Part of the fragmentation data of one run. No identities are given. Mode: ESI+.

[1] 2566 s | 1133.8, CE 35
[1101.4,100], [1102.5,53]

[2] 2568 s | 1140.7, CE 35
[1010.6,6], [1081.6,100], [1082.7,55], [1083.7,22], [1084.7,6], [1121.6,36], [1122.7,22], [1123.8,10], [1124.7,3]

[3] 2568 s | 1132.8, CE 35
[1043.4,5], [1101.4,100], [1102.5,5]

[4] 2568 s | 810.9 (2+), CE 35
[666.2,14], [680.1,51], [681.0,11], [722.7,16], [723.7,6], [736.7,100], [737.6,19], [787.9,8], [788.7,8], [793.6,5], [1065.5,8], [1164.6,17], [1165.6,9], [1221.6,7]

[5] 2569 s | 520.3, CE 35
[184.1,47], [502.4,100], [503.5,28]

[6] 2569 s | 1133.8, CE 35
[1101.4,100], [1102.5,42]

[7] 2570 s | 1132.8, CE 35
[1043.6,5], [1101.5,100], [1102.5,4]

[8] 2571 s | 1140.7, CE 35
[1010.5,5], [1081.7,100], [1082.6,55], [1083.7,22], [1084.6,7], [1111.7,4], [1121.7,39], [1122.7,22], [1123.7,9], [1124.7,4]

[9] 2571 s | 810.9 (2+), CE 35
[665.8,12], [666.7,16], [680.1,69], [681.1,12], [722.7,20], [727.8,6], [736.7,100], [737.6,23], [788.2,16], [793.7,12], [1065.5,9], [1164.6,17], [1165.6,12], [1221.6,11]

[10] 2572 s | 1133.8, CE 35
[1101.5,100], [1102.5,43]

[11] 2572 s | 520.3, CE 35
[184.2,46], [502.4,100], [503.5,30]

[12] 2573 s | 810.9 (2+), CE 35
[666.1,19], [680.1,65], [681.2,15], [722.6,17], [727.7,7], [736.6,100], [737.5,14], [788.3,19], [793.4,7], [1065.5,9], [1164.6,16], [1165.6,12], [1221.6,7], [1222.7,7]

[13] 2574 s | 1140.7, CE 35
[1010.6,5], [1053.6,3], [1081.7,100], [1082.7,58], [1083.6,20], [1084.7,5], [1121.7,36], [1122.7,24], [1123.8,10]

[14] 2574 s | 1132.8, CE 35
[665.4,3], [1043.6,4], [1101.4,100], [1102.6,7]

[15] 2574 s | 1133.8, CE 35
[1101.5,100], [1102.5,44]

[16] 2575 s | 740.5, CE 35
[306.2,7], [595.5,6], [596.5,10], [597.5,36], [598.6,15], [599.5,100], [600.5,36], [626.7,5]

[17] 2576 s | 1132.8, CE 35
[1043.5,4], [1101.5,100], [1102.6,3]

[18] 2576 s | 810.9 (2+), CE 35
[665.9,10], [666.6,9], [680.1,64], [681.2,13], [722.7,14], [727.7,7], [736.6,100], [737.6,19], [788.1,14], [793.3,8], [1065.5,10], [1164.6,21], [1165.6,12], [1221.6,9]

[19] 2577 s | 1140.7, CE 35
[1081.7,100], [1082.7,59], [1083.7,19], [1084.7,5], [1111.7,3], [1121.7,35], [1122.7,20], [1123.7,8], [1124.8,3]

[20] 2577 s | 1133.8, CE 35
[1101.5,100], [1102.6,46]

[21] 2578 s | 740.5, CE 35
[306.3,6], [595.4,4], [596.4,15], [597.5,34], [598.5,9], [599.5,100], [600.5,40], [629.3,4], [722.3,7]

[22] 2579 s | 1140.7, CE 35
[1010.6,3], [1053.6,4], [1081.7,100], [1082.7,54], [1083.7,21], [1084.7,7], [1121.6,40], [1122.7,21], [1123.7,8], [1124.8,3]

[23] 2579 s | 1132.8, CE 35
[665.3,3], [1101.5,100]

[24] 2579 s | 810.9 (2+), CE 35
[666.1,17], [667.0,5], [680.1,54], [681.1,11], [722.6,21], [736.6,100], [737.6,19], [788.1,16], [793.2,9], [1065.5,7], [1164.6,18], [1165.6,10], [1221.6,9], [1222.7,6]

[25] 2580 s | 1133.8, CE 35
[1101.4,100], [1102.5,46]

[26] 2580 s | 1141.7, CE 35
[1010.5,4], [1053.6,4], [1081.6,100], [1082.7,61], [1083.6,25], [1084.7,7], [1121.7,35], [1122.7,27], [1123.7,11]

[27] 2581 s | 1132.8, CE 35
[1043.5,3], [1101.4,100], [1102.5,5]

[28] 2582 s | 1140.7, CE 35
[1010.6,4], [1053.7,6], [1081.6,100], [1082.6,49], [1083.6,24], [1084.7,7], [1121.7,34], [1122.7,20], [1123.6,8]

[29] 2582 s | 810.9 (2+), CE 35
[666.2,16], [679.8,29], [680.6,36], [722.7,14], [736.6,100], [737.6,21], [788.0,11], [788.8,9], [793.6,7], [1065.6,10], [1164.7,23], [1165.8,13], [1221.6,7], [1222.6,7]

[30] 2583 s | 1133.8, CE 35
[1043.4,5], [1101.4,100], [1102.5,52]

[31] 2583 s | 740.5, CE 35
[595.8,4], [596.8,13], [597.6,25], [598.9,31], [599.6,100], [600.5,35]

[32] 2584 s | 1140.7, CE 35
[1010.6,6], [1053.8,4], [1081.6,100], [1082.6,49], [1083.7,21], [1084.7,6], [1111.8,4], [1121.7,37], [1122.7,23], [1123.7,11]

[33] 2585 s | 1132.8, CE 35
[1043.5,3], [1101.5,100]

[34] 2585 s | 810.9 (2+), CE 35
[666.1,23], [666.9,10], [680.0,77], [680.9,24], [722.7,20], [736.4,100], [737.1,68], [787.8,18], [788.6,16], [793.4,19], [1065.6,13], [1164.7,32], [1165.6,21], [1221.7,13]

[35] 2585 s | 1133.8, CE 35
[1101.4,100], [1102.5,50]

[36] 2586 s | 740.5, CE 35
[306.2,4], [596.6,12], [597.6,23], [598.7,21], [599.5,100], [600.6,39], [629.4,4], [722.4,4], [723.5,3]

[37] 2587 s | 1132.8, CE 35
[665.4,4], [1083.7,3], [1101.5,100], [1102.5,5]

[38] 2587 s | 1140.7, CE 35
[1010.7,4], [1053.6,3], [1081.7,100], [1082.7,59], [1083.6,24], [1084.7,8], [1111.7,3], [1121.6,39], [1122.7,20], [1123.7,9], [1124.8,3]

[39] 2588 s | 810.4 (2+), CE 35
[666.1,28], [679.8,49], [680.6,47], [722.6,25], [736.4,75], [737.1,100], [787.9,12], [788.6,15], [793.2,14], [1065.5,12], [1164.5,26], [1165.6,17], [1221.6,11], [1222.7,11]

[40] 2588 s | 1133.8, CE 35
[1101.5,100], [1102.5,52]

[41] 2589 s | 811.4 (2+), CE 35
[666.2,24], [679.8,56], [680.5,63], [722.7,22], [736.4,100], [737.0,88], [737.6,32], [788.0,17], [788.8,13], [1065.6,12], [1164.6,26], [1165.6,15], [1221.6,11], [1222.7,11]

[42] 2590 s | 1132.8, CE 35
[665.4,4], [1043.5,4], [1101.4,100], [1102.6,5]

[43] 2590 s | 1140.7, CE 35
[1010.5,4], [1053.7,4], [1081.7,100], [1082.7,55], [1083.6,27], [1084.7,5], [1121.7,41], [1122.7,22], [1123.6,9]

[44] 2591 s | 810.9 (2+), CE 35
[666.1,34], [680.1,94], [680.9,13], [722.6,25], [727.7,11], [736.4,94], [737.1,100], [788.1,22], [788.8,10], [793.6,10], [1065.5,16], [1164.6,29], [1165.6,24], [1221.7,10]

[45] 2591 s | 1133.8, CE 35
[1101.5,100], [1102.5,45]

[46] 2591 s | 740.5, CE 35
[306.4,3], [595.4,9], [596.5,10], [597.5,25], [599.4,100], [600.6,42], [629.4,4], [722.4,4]

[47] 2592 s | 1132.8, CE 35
[665.4,3], [1043.5,4], [1101.5,100], [1102.6,5]

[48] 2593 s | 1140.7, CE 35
[1010.6,3], [1081.7,100], [1082.7,49], [1083.6,21], [1084.5,6], [1111.8,4], [1121.7,32], [1122.7,20], [1123.7,11], [1124.7,3]

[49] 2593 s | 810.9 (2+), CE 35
[666.1,31], [680.1,92], [681.1,19], [722.7,24], [727.7,10], [736.3,93], [737.1,100], [788.1,25], [994.6,9], [1065.5,13], [1164.6,26], [1165.7,17], [1221.6,12], [1222.6,10]

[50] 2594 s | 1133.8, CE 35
[1101.5,100], [1102.5,50]

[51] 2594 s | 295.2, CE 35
[277.3,100], [278.3,12]

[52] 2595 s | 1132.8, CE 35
[1101.5,100], [1102.5,9]

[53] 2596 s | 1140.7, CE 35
[1010.6,6], [1053.7,3], [1081.6,100], [1082.7,59], [1083.7,23], [1084.7,6], [1121.7,39], [1122.7,22], [1123.7,9]

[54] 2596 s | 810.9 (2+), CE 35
[666.0,24], [666.7,20], [679.8,63], [680.6,58], [722.5,22], [736.3,100], [737.0,83], [737.6,22], [788.1,27], [793.2,12], [1065.6,16], [1164.5,30], [1165.6,23], [1221.6,17]

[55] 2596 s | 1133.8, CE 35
[1101.5,100], [1102.5,50]

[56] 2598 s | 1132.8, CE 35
[665.3,4], [1043.5,4], [1101.5,100], [1102.5,6]

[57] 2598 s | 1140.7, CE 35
[1010.5,3], [1053.7,4], [1081.6,100], [1082.7,59], [1083.7,20], [1084.8,5], [1121.6,37], [1122.6,23], [1123.7,9]

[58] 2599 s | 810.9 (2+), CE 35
[665.8,12], [666.8,9], [680.1,59], [681.3,9], [722.4,7], [723.2,10], [736.6,100], [737.6,18], [788.1,14], [793.6,9], [1065.7,8], [1164.6,21], [1165.5,10], [1221.7,9]

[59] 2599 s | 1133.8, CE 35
[1101.5,100], [1102.5,47]

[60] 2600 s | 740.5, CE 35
[306.3,4], [595.5,4], [596.4,10], [597.4,19], [599.4,100], [600.5,24], [627.7,5]

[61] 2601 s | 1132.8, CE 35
[1043.4,6], [1101.5,100], [1102.5,4]

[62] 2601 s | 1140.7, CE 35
[1010.6,6], [1053.6,3], [1081.6,100], [1082.7,53], [1083.6,24], [1084.6,6], [1121.7,41], [1122.7,21], [1123.7,8], [1124.8,3]

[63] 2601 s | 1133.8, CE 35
[1043.5,3], [1101.5,100], [1102.5,48]

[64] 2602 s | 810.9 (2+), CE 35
[666.1,17], [679.8,30], [680.6,42], [722.6,13], [727.6,5], [736.6,100], [737.4,16], [738.1,6], [788.1,21], [793.2,10], [1065.6,9], [1164.6,20], [1165.7,12], [1221.6,10]

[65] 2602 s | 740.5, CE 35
[306.4,5], [595.6,4], [596.6,11], [597.5,20], [599.4,100], [600.5,30], [722.6,3]

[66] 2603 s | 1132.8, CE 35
[1043.5,3], [1101.4,100], [1102.5,6]

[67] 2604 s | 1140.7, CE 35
[1010.5,6], [1053.6,4], [1081.0,4], [1081.7,100], [1082.7,59], [1083.7,24], [1084.8,6], [1121.7,37], [1122.7,22], [1123.7,9], [1124.8,3]

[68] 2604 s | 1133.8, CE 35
[1044.6,3], [1101.5,100], [1102.5,46]

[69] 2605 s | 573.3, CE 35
[313.4,16], [317.4,9], [365.3,9], [505.4,11], [506.7,11], [507.5,9], [529.3,9], [537.1,28], [541.3,7], [542.5,58], [544.2,7], [554.1,9], [555.1,100], [556.6,9]

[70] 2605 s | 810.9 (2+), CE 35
[666.1,20], [680.1,71], [681.1,10], [722.7,17], [736.6,100], [737.5,20], [788.0,18], [788.8,7], [793.6,9], [994.5,7], [1065.6,9], [1164.5,21], [1165.6,11], [1221.6,8]

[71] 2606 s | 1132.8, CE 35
[665.3,6], [1101.4,100], [1102.6,5]

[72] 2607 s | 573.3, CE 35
[253.1,4], [261.3,4], [262.6,3], [263.3,5], [313.4,13], [317.3,5], [333.4,5], [524.9,4], [537.2,31], [542.3,44], [543.2,12], [549.4,5], [555.2,100], [556.0,4]

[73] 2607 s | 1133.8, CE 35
[1044.5,3], [1101.5,100], [1102.5,38]

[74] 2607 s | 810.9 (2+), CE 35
[665.9,17], [666.5,15], [680.1,100], [680.9,15], [722.7,23], [736.4,80], [737.1,86], [738.0,10], [788.0,15], [788.7,13], [1065.6,11], [1164.6,29], [1165.6,20], [1221.5,16]

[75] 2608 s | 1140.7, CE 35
[1010.6,6], [1053.7,5], [1081.6,100], [1082.6,53], [1083.7,21], [1084.7,9], [1111.6,4], [1121.7,41], [1122.6,26], [1123.7,9]

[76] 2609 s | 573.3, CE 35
[313.5,7], [317.4,6], [331.6,4], [375.1,3], [395.3,4], [441.5,5], [458.0,5], [505.1,4], [537.3,18], [541.4,3], [542.6,42], [543.4,5], [555.1,100], [563.4,5]

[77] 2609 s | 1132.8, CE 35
[1043.5,4], [1101.5,100], [1102.5,5]

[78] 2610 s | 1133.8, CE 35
[1043.5,4], [1101.5,100], [1102.5,49]

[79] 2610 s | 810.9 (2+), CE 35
[665.9,13], [666.6,10], [680.1,62], [681.1,13], [722.7,18], [736.6,100], [737.6,10], [788.2,15], [994.6,6], [1065.6,8], [1066.6,7], [1164.7,19], [1165.6,12], [1221.6,10]

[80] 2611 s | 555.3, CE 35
[313.3,67], [314.5,3], [537.2,100], [538.4,5]

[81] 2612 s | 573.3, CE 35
[261.2,4], [313.4,8], [317.5,4], [333.4,6], [458.5,5], [490.0,4], [494.5,4], [497.2,5], [536.5,5], [537.4,15], [542.6,46], [544.0,5], [555.2,100], [562.6,5]

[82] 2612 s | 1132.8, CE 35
[665.3,4], [1043.4,5], [1101.5,100], [1102.4,5]

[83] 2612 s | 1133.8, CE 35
[1100.9,11], [1101.5,100], [1102.5,57]

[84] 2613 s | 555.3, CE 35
[313.4,71], [537.2,100], [538.3,5]

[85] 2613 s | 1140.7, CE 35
[1010.6,4], [1053.6,4], [1081.7,100], [1082.7,51], [1083.7,18], [1084.7,5], [1121.6,30], [1122.6,22], [1123.7,10], [1124.8,3]

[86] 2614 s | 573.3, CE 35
[253.4,4], [275.5,5], [313.4,11], [383.4,4], [473.9,5], [484.3,4], [499.6,5], [537.3,17], [541.5,6], [542.6,32], [543.6,7], [555.3,100], [562.5,12], [563.3,6]

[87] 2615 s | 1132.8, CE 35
[1043.5,5], [1101.4,100]

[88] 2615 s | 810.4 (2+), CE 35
[666.1,16], [680.1,70], [681.2,14], [722.5,6], [723.1,10], [728.1,8], [736.6,100], [737.6,15], [788.2,15], [793.6,8], [1065.7,7], [1164.6,16], [1165.6,8], [1221.8,9]

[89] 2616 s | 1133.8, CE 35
[1101.4,100], [1102.5,42]

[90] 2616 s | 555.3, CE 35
[313.4,90], [537.2,100], [538.2,10]

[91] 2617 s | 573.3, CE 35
[238.2,3], [243.3,4], [277.4,3], [313.4,15], [329.2,4], [333.3,5], [497.9,5], [522.4,5], [524.1,6], [537.2,36], [540.4,5], [541.9,13], [542.6,17], [555.3,100]

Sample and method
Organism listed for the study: Solanum melongena
Acquired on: LTQ-FT (Thermo Fisher Scientific)
Sample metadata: cultivar: Senryounigou; organism: Solanum melongena; tissue: flesh of fruit
Dataset: Comparison of metabolites among eggplant fruit tissues
